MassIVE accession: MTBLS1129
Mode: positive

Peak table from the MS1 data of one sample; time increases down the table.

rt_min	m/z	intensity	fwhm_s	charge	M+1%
2.02	381.702	1.5e4	2	2	34
2.02	176.554	4.6e3	182	-	-
2.02	310.174	3.5e3	6	-	-
2.03	394.220	7.3e3	2	2	45
2.03	290.944	5.8e3	116	-	-
2.03	370.729	4.2e3	2	-	-
2.03	326.148	3.8e3	2	-	-
2.04	427.225	1.9e4	2	2	44
2.04	315.678	1.8e4	2	2	39
2.04	544.273	4.4e3	2	-	-
2.04	334.651	4.0e3	2	-	-
2.04	291.615	3.7e3	2	-	-
2.04	315.186	3.6e3	3	-	-
2.04	430.225	4.0e3	3	-	-
2.04	203.034	4.0e3	25	-	-
2.05	337.200	4.2e3	4	1	21
2.05	472.241	2.0e4	2	1	24
2.05	438.742	6.3e3	2	-	-
2.05	247.128	3.8e3	2	-	-
2.06	137.046	8.0e3	2	-	-
2.06	255.598	5.7e3	3	-	-
2.06	311.123	4.9e3	2	-	-
2.07	276.181	7.2e3	2	-	-
2.07	154.990	5.6e3	164	-	-
2.07	446.906	5.6e3	2	3	57
2.07	202.014	4.3e3	10	-	-
2.07	126.989	4.2e3	31	-	-
2.07	335.430	3.5e3	2	-	-
2.07	295.127	1.2e4	2	1	14
2.07	395.907	4.9e3	2	3	71
2.07	118.123	4.7e3	21	-	-
2.08	468.744	1.7e4	2	2	45
2.08	457.751	1.1e4	2	-	-
2.08	360.201	7.9e3	3	3	61
2.08	355.198	6.3e3	2	1	31
2.08	479.734	5.6e3	2	-	-
2.08	272.936	5.5e3	8	-	-
2.08	395.902	5.2e3	3	3	67
2.08	458.262	4.3e3	3	-	-
2.08	218.974	4.3e3	4	-	-
2.08	476.723	3.5e3	2	-	-
2.08	426.232	3.4e3	2	-	-
2.08	318.166	7.1e3	2	2	36
2.08	129.979	3.5e3	25	-	-
2.09	427.141	1.1e4	2	1	24
2.09	405.158	3.5e3	2	-	-
2.09	236.999	3.4e3	10	-	-
2.09	403.715	4.2e3	2	2	54
2.10	221.656	8.9e3	2	-	-
2.10	387.669	3.4e3	2	2	38
2.11	150.050	1.3e4	2	2	14
2.11	202.108	1.2e4	2	-	-
2.11	195.122	1.2e4	2	-	-
2.11	138.541	1.2e4	2	-	-
2.11	299.091	1.1e4	2	-	-
2.11	129.536	1.1e4	2	-	-
2.11	276.075	1.0e4	2	-	-
2.11	317.101	6.3e3	2	-	-
2.11	481.246	4.0e3	2	2	47
2.11	117.039	4.0e3	2	-	-
2.11	233.077	8.4e3	2	-	-
2.11	219.108	4.8e3	3	-	-
2.12	449.207	3.9e3	2	-	-
2.13	488.278	4.0e3	3	-	-
2.13	310.180	4.7e3	3	1	26
2.13	334.110	3.6e3	2	-	-
2.14	252.071	9.2e3	2	-	-
2.14	425.680	3.5e3	2	-	-
2.14	578.305	3.4e3	2	-	-
2.15	424.194	1.2e4	2	2	38
2.15	442.227	1.0e4	3	1	19
2.15	300.690	4.4e3	2	2	53
2.15	803.412	3.7e3	2	-	-
2.15	247.128	1.9e4	2	-	-
2.15	450.263	1.2e4	2	2	45
2.15	347.850	1.1e4	2	-	-
2.15	521.268	7.9e3	2	-	-
2.15	461.251	7.7e3	2	2	37
2.15	258.182	5.7e3	2	-	-
2.15	406.203	5.6e3	2	2	44
2.15	345.248	5.0e3	2	-	-
2.15	344.685	4.8e3	2	-	-
2.15	201.123	4.7e3	3	-	-
2.15	231.910	3.8e3	4	-	-
2.15	407.214	3.7e3	1	-	-
2.15	360.499	3.7e3	2	-	-
2.15	390.212	3.5e3	1	-	-
2.15	240.591	3.4e3	3	-	-
2.15	413.202	3.4e3	2	2	44
2.16	365.724	5.1e3	2	2	46
2.16	635.801	4.1e3	2	2	61
2.16	431.530	3.9e3	2	3	78
2.17	257.975	4.8e3	12	-	-
2.17	167.549	4.1e3	19	-	-
2.17	333.211	4.7e3	2	-	-
2.17	533.330	4.2e3	1	-	-
2.17	263.158	3.9e3	3	-	-
2.17	243.136	3.8e3	3	-	-
2.18	159.070	2.2e4	2	1	7
2.18	255.117	1.4e4	3	-	-
